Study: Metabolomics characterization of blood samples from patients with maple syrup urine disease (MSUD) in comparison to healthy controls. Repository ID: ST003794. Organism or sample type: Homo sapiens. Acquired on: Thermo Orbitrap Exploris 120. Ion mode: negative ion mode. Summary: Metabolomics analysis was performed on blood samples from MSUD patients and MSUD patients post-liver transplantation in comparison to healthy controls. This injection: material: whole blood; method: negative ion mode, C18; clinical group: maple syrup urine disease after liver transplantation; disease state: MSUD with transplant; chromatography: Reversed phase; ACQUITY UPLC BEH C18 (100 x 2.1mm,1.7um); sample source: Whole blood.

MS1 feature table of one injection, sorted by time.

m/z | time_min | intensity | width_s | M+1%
314.726 | 0.56 | 1.3e5 | 4 | -
192.001 | 0.56 | 1.3e5 | 3 | -
352.010 | 0.56 | 1.3e5 | 2 | -
340.864 | 0.56 | 1.2e5 | 6 | -
251.989 | 0.56 | 1.1e5 | 3 | -
146.082 | 0.56 | 9.6e4 | 2 | -
168.858 | 0.56 | 9.5e4 | 5 | -
338.770 | 0.56 | 6.6e4 | 4 | -
286.934 | 0.56 | 5.4e5 | 5 | -
104.035 | 0.56 | 4.6e5 | 4 | -
328.107 | 0.56 | 4.1e5 | 3 | 35
96.922 | 0.56 | 3.6e5 | 4 | -
209.004 | 0.56 | 3.4e5 | 5 | -
168.991 | 0.56 | 3.0e5 | 5 | -
314.924 | 0.56 | 2.8e5 | 4 | -
112.896 | 0.56 | 2.8e5 | 5 | -
386.859 | 0.56 | 2.7e5 | 3 | -
408.967 | 0.56 | 2.3e5 | 3 | -
170.902 | 0.56 | 2.2e5 | 5 | -
459.890 | 0.56 | 1.9e5 | 5 | -
78.959 | 0.56 | 1.8e5 | 3 | -
242.790 | 0.56 | 1.7e5 | 4 | -
151.026 | 0.56 | 1.7e5 | 3 | -
148.980 | 0.56 | 1.6e5 | 4 | -
229.012 | 0.56 | 1.5e5 | 6 | -
516.951 | 0.56 | 1.5e5 | 4 | -
396.888 | 0.56 | 1.5e5 | 4 | -
302.746 | 0.56 | 1.4e5 | 4 | -
165.040 | 0.56 | 1.3e5 | 5 | -
294.960 | 0.56 | 1.2e5 | 7 | -
166.861 | 0.56 | 1.1e5 | 4 | -
428.875 | 0.56 | 1.0e5 | 3 | -
311.146 | 0.56 | 9.1e4 | 4 | -
240.992 | 0.56 | 8.9e4 | 5 | -
256.966 | 0.56 | 8.8e4 | 5 | -
342.764 | 0.56 | 8.4e4 | 3 | -
478.931 | 0.56 | 8.4e4 | 2 | -
305.023 | 0.56 | 7.1e5 | 5 | -
148.044 | 0.56 | 3.7e5 | 4 | -
347.003 | 0.56 | 3.0e5 | 4 | -
178.973 | 0.56 | 2.4e5 | 5 | -
370.885 | 0.56 | 2.4e5 | 4 | -
372.882 | 0.56 | 2.1e5 | 4 | -
300.749 | 0.56 | 2.0e5 | 4 | -
217.012 | 0.56 | 1.6e5 | 2 | -
199.022 | 0.56 | 1.4e5 | 3 | -
484.836 | 0.56 | 1.3e5 | 4 | -
182.835 | 0.56 | 1.3e5 | 4 | -
181.060 | 0.56 | 1.2e5 | 4 | -
354.943 | 0.56 | 1.2e5 | 5 | -
72.017 | 0.56 | 1.0e5 | 4 | -
230.047 | 0.56 | 1.0e5 | 4 | -
402.833 | 0.56 | 9.9e4 | 4 | -
274.866 | 0.56 | 9.8e4 | 2 | -
216.947 | 0.56 | 9.6e4 | 4 | -
250.861 | 0.56 | 9.6e4 | 3 | -
125.024 | 0.56 | 9.5e4 | 3 | -
127.051 | 0.56 | 8.4e4 | 4 | -
398.822 | 0.56 | 8.3e4 | 2 | -
256.767 | 0.56 | 8.1e4 | 2 | -
367.990 | 0.56 | 8.1e4 | 2 | -
328.875 | 0.56 | 6.1e4 | 4 | -
324.890 | 0.57 | 2.6e5 | 4 | -
325.125 | 0.57 | 2.5e5 | 4 | -
396.927 | 0.57 | 2.2e5 | 4 | -
274.905 | 0.57 | 2.0e5 | 3 | -
362.815 | 0.57 | 1.8e5 | 4 | -
268.104 | 0.57 | 1.8e5 | 3 | -
426.878 | 0.57 | 1.6e5 | 5 | -
348.838 | 0.57 | 1.5e5 | 4 | -
166.975 | 0.57 | 1.5e5 | 5 | -
671.083 | 0.57 | 1.4e5 | 2 | -
282.937 | 0.57 | 1.4e5 | 5 | -
470.860 | 0.57 | 1.4e5 | 4 | -
476.933 | 0.57 | 1.3e5 | 4 | -
185.043 | 0.57 | 1.3e5 | 4 | -
368.893 | 0.57 | 1.3e5 | 5 | -
510.878 | 0.57 | 1.3e5 | 3 | -
464.963 | 0.57 | 1.2e5 | 2 | -
213.049 | 0.57 | 1.2e5 | 4 | -
332.697 | 0.57 | 1.2e5 | 4 | -
112.897 | 0.57 | 1.1e5 | 6 | -
245.043 | 0.57 | 1.1e5 | 2 | -
240.793 | 0.57 | 1.1e5 | 3 | -
299.135 | 0.57 | 1.1e5 | 3 | -
324.793 | 0.57 | 1.0e5 | 4 | -
486.834 | 0.57 | 9.7e4 | 4 | -
186.038 | 0.57 | 9.3e4 | 4 | -
172.986 | 0.57 | 9.3e4 | 4 | -
176.010 | 0.57 | 8.9e4 | 3 | -
213.086 | 0.57 | 8.3e4 | 4 | -
454.886 | 0.57 | 8.0e4 | 1 | -
478.891 | 0.57 | 7.9e4 | 3 | -
224.819 | 0.57 | 7.4e4 | 3 | -
229.069 | 0.57 | 6.1e5 | 2 | -
312.927 | 0.57 | 6.1e5 | 4 | -
418.974 | 0.57 | 5.6e5 | 5 | -
369.983 | 0.57 | 5.3e5 | 7 | -
199.059 | 0.57 | 5.0e5 | 4 | -
376.945 | 0.57 | 4.4e5 | 4 | -
410.904 | 0.57 | 3.9e5 | 4 | -
104.954 | 0.57 | 2.7e5 | 5 | -
175.014 | 0.57 | 2.5e5 | 2 | -
338.146 | 0.57 | 2.4e5 | 3 | -
378.956 | 0.57 | 2.2e5 | 4 | -
508.881 | 0.57 | 1.8e5 | 3 | -
360.866 | 0.57 | 1.7e5 | 3 | -
325.162 | 0.57 | 1.5e5 | 2 | -
354.911 | 0.57 | 1.4e5 | 4 | -
364.812 | 0.57 | 1.4e5 | 4 | -
131.944 | 0.57 | 1.4e5 | 5 | -
241.960 | 0.57 | 1.3e5 | 4 | -
468.862 | 0.57 | 1.3e5 | 4 | -
156.028 | 0.57 | 1.2e5 | 4 | -
446.815 | 0.57 | 1.1e5 | 3 | -
190.988 | 0.57 | 9.8e4 | 2 | -
380.786 | 0.57 | 9.3e4 | 1 | -
242.101 | 0.57 | 9.2e4 | 3 | -
172.002 | 0.57 | 9.2e4 | 3 | -
246.021 | 0.57 | 9.0e4 | 2 | -
404.830 | 0.57 | 8.7e4 | 5 | -
205.018 | 0.57 | 8.5e4 | 2 | -
155.066 | 0.57 | 8.5e4 | 2 | -
444.818 | 0.57 | 8.5e4 | 2 | -
300.908 | 0.57 | 7.6e4 | 3 | -
152.884 | 0.57 | 7.3e4 | 3 | -
403.000 | 0.58 | 3.9e5 | 4 | -
328.901 | 0.58 | 3.8e5 | 5 | -
271.103 | 0.58 | 3.6e5 | 4 | -
298.114 | 0.58 | 3.4e5 | 4 | -
349.004 | 0.58 | 2.9e5 | 7 | -
360.971 | 0.58 | 2.8e5 | 3 | -
194.947 | 0.58 | 2.6e5 | 3 | -
291.008 | 0.58 | 2.4e5 | 4 | -
316.723 | 0.58 | 2.2e5 | 5 | -
284.099 | 0.58 | 2.1e5 | 3 | -
259.022 | 0.58 | 2.0e5 | 5 | -
198.976 | 0.58 | 1.9e5 | 5 | -
314.885 | 0.58 | 1.7e5 | 4 | -
272.908 | 0.58 | 1.7e5 | 4 | -
306.853 | 0.58 | 1.6e5 | 4 | -
376.840 | 0.58 | 1.5e5 | 3 | -
298.911 | 0.58 | 1.5e5 | 5 | -
184.832 | 0.58 | 1.5e5 | 5 | -
388.984 | 0.58 | 1.4e5 | 5 | -
340.767 | 0.58 | 1.3e5 | 4 | -
500.977 | 0.58 | 1.2e5 | 4 | -
168.028 | 0.58 | 1.2e5 | 4 | -
402.963 | 0.58 | 1.2e5 | 3 | -
384.959 | 0.58 | 1.2e5 | 3 | -
226.816 | 0.58 | 1.1e5 | 4 | -
368.985 | 0.58 | 1.1e5 | 3 | -
282.809 | 0.58 | 1.0e5 | 4 | -
206.010 | 0.58 | 9.8e4 | 5 | -
451.987 | 0.58 | 8.8e4 | 3 | -
422.867 | 0.58 | 7.6e4 | 2 | -
257.934 | 0.58 | 7.3e4 | 3 | -
329.039 | 0.58 | 7.3e4 | 2 | -
132.923 | 0.58 | 6.7e4 | 2 | -
67.272 | 0.58 | 6.6e4 | 3 | -
338.989 | 0.58 | 7.6e5 | 5 | -
146.983 | 0.58 | 3.7e5 | 4 | -
288.882 | 0.58 | 2.9e5 | 4 | -
318.720 | 0.58 | 2.3e5 | 4 | -
388.856 | 0.58 | 2.2e5 | 4 | -
304.856 | 0.58 | 2.2e5 | 4 | -
351.013 | 0.58 | 1.9e5 | 2 | -
330.898 | 0.58 | 1.9e5 | 5 | -
467.960 | 0.58 | 1.7e5 | 7 | -
101.934 | 0.58 | 1.6e5 | 6 | -
258.764 | 0.58 | 1.5e5 | 4 | -
298.752 | 0.58 | 1.5e5 | 2 | -
380.914 | 0.58 | 1.2e5 | 3 | -
224.023 | 0.58 | 1.1e5 | 5 | -
181.966 | 0.58 | 1.1e5 | 4 | -
436.946 | 0.58 | 1.1e5 | 4 | -
186.017 | 0.58 | 9.1e4 | 4 | -
380.953 | 0.58 | 9.1e4 | 3 | -
401.991 | 0.58 | 8.6e4 | 1 | -
276.864 | 0.58 | 6.9e4 | 2 | -
358.867 | 0.58 | 6.8e4 | 2 | -
306.026 | 0.58 | 6.7e4 | 3 | -
277.074 | 0.59 | 7.3e5 | 6 | 14
290.879 | 0.59 | 2.3e5 | 4 | -
215.040 | 0.59 | 1.5e5 | 4 | -
305.105 | 0.59 | 1.4e5 | 5 | -
215.027 | 0.59 | 1.3e5 | 7 | -
348.998 | 0.59 | 1.2e5 | 4 | -
268.076 | 0.59 | 1.2e5 | 4 | -
483.934 | 0.59 | 1.1e5 | 4 | -
356.908 | 0.59 | 1.0e5 | 1 | -
314.906 | 0.59 | 1.0e5 | 1 | -
387.026 | 0.59 | 1.0e5 | 4 | -
164.954 | 0.59 | 9.8e4 | 4 | -
270.916 | 0.59 | 9.3e4 | 5 | -
197.940 | 0.59 | 8.7e4 | 6 | -
105.019 | 0.59 | 8.7e4 | 4 | -
75.009 | 0.59 | 8.2e4 | 5 | -
445.913 | 0.59 | 7.9e4 | 2 | -
344.849 | 0.59 | 7.0e4 | 4 | -
